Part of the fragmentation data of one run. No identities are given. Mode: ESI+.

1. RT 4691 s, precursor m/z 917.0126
strong (>30%): 899.3503 900.3190
medium (5-30%): 898.7256

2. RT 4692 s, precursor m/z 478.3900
strong (>30%): 418.8554 419.8524
medium (5-30%): 102.1277 304.9043 322.9142 359.8420 360.8386
weak (<5%): 109.1014 123.1170 167.9928 263.9006 281.9113 436.8666 437.8622

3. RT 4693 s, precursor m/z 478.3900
strong (>30%): 459.6859 460.5027 461.5214
medium (5-30%): 361.1979 391.4444 418.3762 419.2515 420.1102 420.7188 432.7828 433.6653 435.5007 437.4669 442.7217

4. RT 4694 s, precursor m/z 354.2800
strong (>30%): 175.1614
medium (5-30%): 175.7986
weak (<5%): 294.2331 295.3459

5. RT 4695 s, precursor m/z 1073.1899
strong (>30%): 988.6586 1055.5278 1056.5729
medium (5-30%): 512.6102 665.0247 679.9324 747.0120 747.8726 891.1462 899.2369 976.3164 1010.4158 1028.6205 1054.4301

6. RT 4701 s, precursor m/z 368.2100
strong (>30%): 132.1640
medium (5-30%): 308.3682 349.8172 351.4248
weak (<5%): 284.3053 296.2435 310.2115 311.3337

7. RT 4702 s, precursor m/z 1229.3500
strong (>30%): 607.8058 668.9247 695.0326 1144.6587 1169.5924 1171.5826 1172.6157 1173.6257 1174.5770 1211.6149 1212.3838
medium (5-30%): 594.0371 1047.2247 1193.6395

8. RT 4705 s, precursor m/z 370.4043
strong (>30%): 310.2966 311.3031 312.3204 328.2962 329.1717 353.3562
medium (5-30%): 128.1520 195.1953 253.1573 280.9451 285.2755 295.1279 296.3607 340.3233

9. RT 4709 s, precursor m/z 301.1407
strong (>30%): 244.2799 283.3098
medium (5-30%): 173.2036 177.1507 180.1075 190.2348 199.2302 204.2480 224.1535 241.2714 242.1071 256.3105 259.2969 284.3162

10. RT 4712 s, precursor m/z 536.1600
strong (>30%): 281.0510 299.0617 415.0362 417.8570 476.8699
medium (5-30%): 149.0448 167.0553 320.9192 322.9146 344.9761 358.8441 359.0280 451.8621 476.7585

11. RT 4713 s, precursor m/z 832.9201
strong (>30%): 832.9216
medium (5-30%): 184.0733 272.2946 296.3307 300.3258 328.3570 338.3774 352.3935 356.3883 520.5795 814.9108
weak (<5%): 282.3158 324.3621 576.6453

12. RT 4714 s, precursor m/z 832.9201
strong (>30%): 355.2220 815.1575 816.2693
medium (5-30%): 184.1223 281.2685 356.3850 709.0250 745.2548 746.0088 747.7552 773.8099 774.8773 797.7318
weak (<5%): 504.4412

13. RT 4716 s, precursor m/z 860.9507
strong (>30%): 843.1326 844.1517
medium (5-30%): 604.8877 675.8439 773.8907 800.9939 801.8849 803.0166 825.0311
weak (<5%): 774.7885

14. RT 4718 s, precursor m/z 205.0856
strong (>30%): 148.9476 163.1953
medium (5-30%): 104.1167 149.8218 164.0011
weak (<5%): 148.1727

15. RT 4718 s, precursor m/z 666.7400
strong (>30%): 352.3940 353.3974 647.7268 666.7408
medium (5-30%): 354.4006 356.3889 357.3922 648.7303
weak (<5%): 338.3785 339.3819

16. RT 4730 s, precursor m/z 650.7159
strong (>30%): 632.9427
medium (5-30%): 633.9316
weak (<5%): 594.5264

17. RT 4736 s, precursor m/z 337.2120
strong (>30%): 238.1454 277.3328 279.2864
medium (5-30%): 133.8663 179.2085 228.1016 263.3211 264.2772 329.2767

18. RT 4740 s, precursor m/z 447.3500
strong (>30%): 141.0769 289.2747 307.3269 431.2896
medium (5-30%): 85.1159 149.0884 288.0696 289.9387 363.3758 387.4557 388.4377 389.4221 430.4695
weak (<5%): 419.4489

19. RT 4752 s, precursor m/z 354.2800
strong (>30%): 103.0988 175.1941 337.3939

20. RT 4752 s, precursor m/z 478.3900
strong (>30%): 322.9144 419.8525
medium (5-30%): 102.1278 304.9036 360.8386 418.8551
weak (<5%): 123.1170 167.9931 263.9005 320.9186 359.8422 437.8633

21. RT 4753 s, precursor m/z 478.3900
strong (>30%): 418.5139 419.9639 460.4913 461.5531
medium (5-30%): 347.3991 371.1093 393.3954 394.3280 406.1967 421.1472 433.5221 442.5084 443.5067 459.6806

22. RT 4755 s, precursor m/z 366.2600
strong (>30%): 348.3564
medium (5-30%): 154.1785 212.2324 292.2459 306.2614 307.3302 308.2840 309.3225 320.3920 324.3687 330.4115 331.4079
weak (<5%): 181.0883 322.1748

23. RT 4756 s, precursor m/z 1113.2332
strong (>30%): 1095.6223
medium (5-30%): 728.9824 775.8304 871.1217 941.1875 1013.4166 1024.5382 1028.6456 1053.2783 1054.1396 1057.3783 1070.4897 1092.3981 1093.0634

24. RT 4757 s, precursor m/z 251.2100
strong (>30%): 138.9478 191.1566 194.2388 233.2720 234.2512
medium (5-30%): 98.1377 134.1782 140.1595 195.0984 209.1075
weak (<5%): 118.1016 125.0499 141.1809 167.1595

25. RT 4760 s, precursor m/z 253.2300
strong (>30%): 141.1751 211.1777
medium (5-30%): 169.1682 182.1227 209.0898 212.0281 237.1783
weak (<5%): 69.1006 108.9576 128.1390 175.1300 219.2570

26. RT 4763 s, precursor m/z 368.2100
strong (>30%): 132.1303
medium (5-30%): 310.1963 350.3962
weak (<5%): 132.8680 278.2944 287.3011 309.2884 312.3671 322.3845 332.3387

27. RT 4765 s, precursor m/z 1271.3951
strong (>30%): 608.6686 664.7314
medium (5-30%): 352.3927 636.7000
weak (<5%): 692.7749 1035.9988 1162.9442 1247.2640 1260.9736 1269.8245

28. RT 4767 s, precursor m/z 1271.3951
strong (>30%): 608.8698 664.9663
medium (5-30%): 636.9380
weak (<5%): 609.8234 665.9818 1254.8577

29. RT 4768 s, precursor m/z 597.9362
strong (>30%): 537.8309 579.7300 580.6992 581.6838
medium (5-30%): 445.0134 489.1429 509.5656 512.8240 513.5673 520.6561 536.5328 538.5486 540.5336 562.7004

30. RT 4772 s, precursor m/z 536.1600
strong (>30%): 149.0449 281.0511 299.0617 415.0364 417.8571 476.8701
medium (5-30%): 167.0554 320.9193 344.9763 359.0283 434.8600 451.8628 476.7584 503.1070

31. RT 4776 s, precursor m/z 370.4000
strong (>30%): 329.1893 353.3294
medium (5-30%): 165.2149 184.2164 237.2697 285.1597 295.2319 308.2746 309.3049 311.3042 312.2436 313.2935 315.2852 326.3845

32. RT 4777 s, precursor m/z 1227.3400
strong (>30%): 1198.7499 1209.5947 1210.6697
medium (5-30%): 638.7206 652.9004 666.9703 875.6974 971.4535 1023.4365 1057.7288 1154.4268 1166.2056 1182.3988 1211.3838

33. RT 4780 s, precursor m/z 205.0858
strong (>30%): 147.1559 149.1393 163.1094
medium (5-30%): 130.9914 162.2128 170.9117
weak (<5%): 188.1423

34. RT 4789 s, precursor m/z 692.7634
strong (>30%): 675.0056 676.0151
medium (5-30%): 607.3029
weak (<5%): 632.8027

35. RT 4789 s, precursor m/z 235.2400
strong (>30%): 132.1276 193.1564
medium (5-30%): 137.1478 152.1116 179.1732 218.1996
weak (<5%): 119.1235 124.0568 135.1325 151.1552 193.8948 216.1884

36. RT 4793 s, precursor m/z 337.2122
strong (>30%): 179.2247 251.3152 279.2648 280.1968 295.1166 296.3291 320.2800
medium (5-30%): 123.1396 137.0961 199.2265 204.9354 253.2053 261.2830 264.2119

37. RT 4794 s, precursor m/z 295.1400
strong (>30%): 180.1971 278.3261
medium (5-30%): 182.1786 231.2918 235.2558 237.2226 250.3087 251.2435
weak (<5%): 125.1542 163.2032 171.1352 199.1705 241.2885 266.9010

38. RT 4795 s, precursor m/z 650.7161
strong (>30%): 632.8297 633.7428
medium (5-30%): 573.7800 590.6827 592.5205 593.5535 594.5587 615.6859 634.4326
weak (<5%): 565.3592 566.3732

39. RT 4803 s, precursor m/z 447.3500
strong (>30%): 141.1618 289.1848 307.3352 431.3256
medium (5-30%): 149.0666 289.9214 387.3974 389.4083 430.6856
weak (<5%): 287.7084 303.0988 343.3503 347.9407 412.4105

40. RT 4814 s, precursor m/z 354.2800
strong (>30%): 103.1290 175.1712 337.3955
weak (<5%): 294.2200 335.7123

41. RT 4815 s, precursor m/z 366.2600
strong (>30%): 306.2704 348.3338
medium (5-30%): 154.1960 226.9838 239.7351 271.3364 281.3303 282.0744 288.3428 293.3084 308.3363 309.2967 322.3313 330.3896

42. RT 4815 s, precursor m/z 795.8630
strong (>30%): 664.7316
medium (5-30%): 132.1381 352.3932 646.7202
weak (<5%): 118.1227 678.7475

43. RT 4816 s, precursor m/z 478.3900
strong (>30%): 419.8523
medium (5-30%): 102.1276 304.9035 322.9141 359.8427 360.8383 418.8553
weak (<5%): 263.9003 281.9114 437.8630

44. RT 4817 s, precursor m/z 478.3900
strong (>30%): 419.3567 420.3484 459.7480 461.5195
medium (5-30%): 349.7483 392.4281 415.4676 421.3453 433.7139 434.7570 435.4968 437.2149 462.4074 469.2875

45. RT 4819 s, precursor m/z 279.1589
strong (>30%): 205.1390
medium (5-30%): 149.0902

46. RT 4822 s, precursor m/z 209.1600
strong (>30%): 149.0699 167.1491 191.1653
medium (5-30%): 192.2436
weak (<5%): 123.1545 150.0069

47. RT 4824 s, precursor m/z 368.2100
strong (>30%): 350.4065 351.4216
medium (5-30%): 256.2757 307.3468 308.3083 309.3786 310.3851 326.3478
weak (<5%): 200.1941 264.2563 279.3040 283.2211 314.3814 341.2444

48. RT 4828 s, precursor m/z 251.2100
strong (>30%): 194.2258
medium (5-30%): 133.1772 155.2014 181.1750 195.0703 210.1945
weak (<5%): 99.0508 114.1305 135.9348 163.1953 235.1350

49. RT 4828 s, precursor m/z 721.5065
strong (>30%): 184.0730
medium (5-30%): 185.0766
weak (<5%): 95.0860 97.1015 133.9249 352.3951 380.4203 472.9249

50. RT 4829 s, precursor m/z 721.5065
strong (>30%): 184.1383 595.6553 636.1658 660.9744 661.7607 663.9014 703.0282 703.9319 704.8546
medium (5-30%): 580.7787 637.0239 662.9150 685.7330 693.2156

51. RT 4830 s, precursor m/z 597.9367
strong (>30%): 513.3900 537.9396 538.8461 579.8574 580.7557 581.6315
medium (5-30%): 355.3622 540.0630 541.6410 553.6760 554.5576 556.5771 561.7842 562.8310

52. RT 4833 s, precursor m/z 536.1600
strong (>30%): 149.0448 281.0511 299.0617 415.0365 417.8571 476.8700
medium (5-30%): 167.0554 320.9194 322.9151 344.9763 358.8440 359.0287 451.8626 476.7585

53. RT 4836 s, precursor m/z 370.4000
strong (>30%): 329.1781 353.4222
medium (5-30%): 133.8433 169.0704 278.3396 282.2760 283.3223 285.1349 288.3039 295.1601 296.0639 311.3140 326.4036 328.3606

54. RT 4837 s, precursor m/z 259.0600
strong (>30%): 162.1998 185.1949 199.2558 241.1843
medium (5-30%): 98.1300 161.1322 183.1114 187.1556 198.2402 200.0548 202.2346 217.2285 229.2166 242.1353

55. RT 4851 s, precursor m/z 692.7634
strong (>30%): 674.9536 675.9210
medium (5-30%): 551.6752 607.2801 608.1838 632.6949 633.9180 634.9179 656.9599 663.0652

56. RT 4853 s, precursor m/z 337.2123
strong (>30%): 319.3670
medium (5-30%): 179.1304 193.2232 249.3035 265.3016 277.3018 279.1763 280.2500 293.2498 320.2915
weak (<5%): 263.3146 291.2954 294.2353 307.1848

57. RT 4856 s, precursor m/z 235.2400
strong (>30%): 138.1028 178.1271 193.1992 218.1921
medium (5-30%): 151.0213 179.1441 191.2440 194.0044
weak (<5%): 100.0924 113.1240 123.1084 218.9521 220.1614

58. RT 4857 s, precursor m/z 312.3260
strong (>30%): 294.2878 295.2200
medium (5-30%): 194.2229 227.1132 235.1837 238.2890 270.2722
weak (<5%): 138.1646 164.9920 211.2380 239.1599 240.2660 249.8397 271.1682

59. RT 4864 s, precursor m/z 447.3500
strong (>30%): 141.1781 289.1706 307.3337 431.3107
medium (5-30%): 141.8649 235.1627 290.1689 387.3643 389.3860 430.4064
weak (<5%): 149.1322 363.0431 404.7950 405.4787

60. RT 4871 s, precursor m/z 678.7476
strong (>30%): 661.0859 661.8778
medium (5-30%): 354.6990 620.8336 662.6790
weak (<5%): 593.3905 618.9481

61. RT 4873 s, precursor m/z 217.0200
strong (>30%): 157.1409 158.2063 176.1537 198.2383
medium (5-30%): 129.0872 155.1996 159.2034 160.1660 161.1658 174.1762 187.1030 200.2072
weak (<5%): 142.1535 171.1746

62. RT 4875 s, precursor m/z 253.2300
strong (>30%): 153.1615 180.2250 210.9800
medium (5-30%): 155.1300 178.2275 193.2213 195.1162 207.2557
weak (<5%): 170.1457 179.1081 191.1766 209.2403 211.9487 237.2097

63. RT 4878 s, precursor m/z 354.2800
strong (>30%): 103.1176 175.1694 337.3916
medium (5-30%): 118.1578

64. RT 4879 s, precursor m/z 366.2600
strong (>30%): 308.3048 309.1954 324.3608 349.4185
medium (5-30%): 225.2190 233.1758 253.2335 278.2998 281.1501 298.1416 307.2376 325.3016 338.3240 347.8828

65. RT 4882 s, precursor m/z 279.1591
strong (>30%): 205.0794
medium (5-30%): 149.0889 205.8601

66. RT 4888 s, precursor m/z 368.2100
strong (>30%): 132.1729
medium (5-30%): 308.3230
weak (<5%): 132.9294 309.1422 310.2994 349.7193

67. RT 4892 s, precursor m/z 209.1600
strong (>30%): 149.1138 167.0697 191.0931
medium (5-30%): 152.1699 192.1607
weak (<5%): 149.9123 163.1725 173.2198

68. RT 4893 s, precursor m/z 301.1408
strong (>30%): 245.3112 284.3177
medium (5-30%): 160.1702 179.2108 187.0786 227.2721 243.1747 273.2414 274.7938 284.9585

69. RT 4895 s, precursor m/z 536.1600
strong (>30%): 149.0448 281.0510 299.0617 415.0363 417.8571 476.8699
medium (5-30%): 167.0553 221.0842 223.0632 320.9192 344.9763 359.0281 451.8625 476.7587

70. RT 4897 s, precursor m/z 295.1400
strong (>30%): 140.1595 178.1716 180.2012 237.1880 239.2622 253.3024
medium (5-30%): 141.9366 177.0217 179.0226 211.8842 233.2780 235.9965 259.2770 276.2910

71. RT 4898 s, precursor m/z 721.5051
strong (>30%): 184.2119 661.7094 702.9968 703.8418 704.6416
medium (5-30%): 580.7062 595.5878 606.8419 617.5735 636.0741 660.8342 663.7841 676.0192 685.7848

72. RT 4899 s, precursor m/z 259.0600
strong (>30%): 200.2531 217.2573 229.2792 241.3042 242.3039
medium (5-30%): 90.1252 129.1286 159.1882 203.2140 213.2542 214.0913 216.2394 218.0990 223.1905

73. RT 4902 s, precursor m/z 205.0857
strong (>30%): 149.1473 164.2008
medium (5-30%): 108.9578 145.1778 159.0838
weak (<5%): 105.1345

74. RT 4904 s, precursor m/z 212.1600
strong (>30%): 113.1500 126.1517 140.1820 153.1756 155.2011
medium (5-30%): 122.1630 128.9083 151.1841 155.9247 167.1669
weak (<5%): 110.9475 114.1068 140.9608 171.1302

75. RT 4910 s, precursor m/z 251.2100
strong (>30%): 154.1902 194.2123 233.2213
medium (5-30%): 124.1241 139.1561 179.1072 180.1678 191.2172 193.2157 195.2236 209.2263
weak (<5%): 163.2003 167.2185 175.0959

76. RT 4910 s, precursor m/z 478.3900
strong (>30%): 322.9143 360.8383 419.8525
medium (5-30%): 102.1276 167.9931 263.9009 281.9109 304.9036 359.8423 418.8562
weak (<5%): 95.0856 109.1013 123.1167 437.8635

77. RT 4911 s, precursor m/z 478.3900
strong (>30%): 418.3149 460.5191 461.5337
medium (5-30%): 393.2037 394.0974 415.3857 419.1253 420.2300 421.2782 432.5177 436.2228 437.3648 442.5426 443.5177

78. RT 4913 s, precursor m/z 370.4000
strong (>30%): 312.3262 328.3582 329.2361 353.2633
medium (5-30%): 195.2042 254.1470 282.2737 285.2205 295.2135 313.3466 326.2047 327.2047 335.3340 354.2880

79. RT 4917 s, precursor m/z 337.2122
strong (>30%): 95.0676 179.1593 184.2074 205.0328 240.2797 249.2064 251.9993 253.0337 293.3036 296.1297 308.3304 321.0331
medium (5-30%): 211.1844 255.2239

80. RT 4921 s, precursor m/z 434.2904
strong (>30%): 321.1145 322.3118 323.0569 325.0879 374.4012 376.3322 416.4452 417.4965
medium (5-30%): 275.3253 323.9709 349.3134 351.9702 377.1968 390.0431

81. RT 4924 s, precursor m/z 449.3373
strong (>30%): 95.0859 99.9725 109.1004 123.1167 137.1318 151.1481 179.0266 183.9946 201.2272 281.9853 372.9314 391.2245 407.3847 425.0374

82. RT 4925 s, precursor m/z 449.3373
strong (>30%): 391.3161 431.4909
medium (5-30%): 290.3610 308.3074 365.2441 389.2489 390.3184 405.4089 407.4578 413.3792 419.7173 430.8272 432.4636 433.2579

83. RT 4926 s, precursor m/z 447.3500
strong (>30%): 141.1132 289.1802 307.2800 429.4984 431.3004
medium (5-30%): 149.1073 387.4664 389.3760 430.6640
weak (<5%): 289.9338 362.2356 388.2949 390.4690 405.3758

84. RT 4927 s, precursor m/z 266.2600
strong (>30%): 166.2052 167.1734 209.2556
medium (5-30%): 126.1675 151.1051 152.1584 154.1743 195.2421 222.9168 224.2339 248.2852 249.2234
weak (<5%): 113.1228 210.1127

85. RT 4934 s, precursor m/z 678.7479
strong (>30%): 660.9284 661.7523
medium (5-30%): 593.6307 618.7204 620.6273 662.5997
weak (<5%): 184.1740 606.7894 635.5490 643.7809

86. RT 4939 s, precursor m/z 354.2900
strong (>30%): 103.1087 175.1429 337.3677
weak (<5%): 294.3105 296.3179 312.3626

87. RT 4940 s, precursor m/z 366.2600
strong (>30%): 348.3760 349.3049
medium (5-30%): 278.2806 281.2213 287.2521 306.2802 307.2823 308.1989 309.2583 324.0464 324.9039 331.4051 338.4024 350.2679

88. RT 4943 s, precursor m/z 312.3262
strong (>30%): 294.3515
medium (5-30%): 83.0996 137.1739 149.0979 172.0977 214.0280 214.9335 239.2767 253.2863 277.1599 278.3402
weak (<5%): 220.8713 256.1903 268.3114

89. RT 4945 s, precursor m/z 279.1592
strong (>30%): 205.1003
medium (5-30%): 149.1066
weak (<5%): 203.9163

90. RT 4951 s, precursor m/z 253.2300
strong (>30%): 139.1796 181.9616 193.1952 195.2450 211.2310
medium (5-30%): 111.1160 114.1535 141.9520 155.2026 194.2388 206.0858
weak (<5%): 161.1102 208.2337 233.1034

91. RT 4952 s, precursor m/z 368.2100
strong (>30%): 132.9808 308.1754 340.6505
medium (5-30%): 118.9395 174.9200 217.2191 224.2791 281.3350 295.2592 296.6949 297.8563 331.7158 341.3769 352.3749

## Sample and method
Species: Homo sapiens
Instrument: LTQ Orbitrap Velos
Run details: treatment: mock infection; method: lipidomics LC-MS/MS positive mode, HSS T3 column, LTQ Orbitrap Velos; material: primary human airway epithelial cells; time: 24 h
Data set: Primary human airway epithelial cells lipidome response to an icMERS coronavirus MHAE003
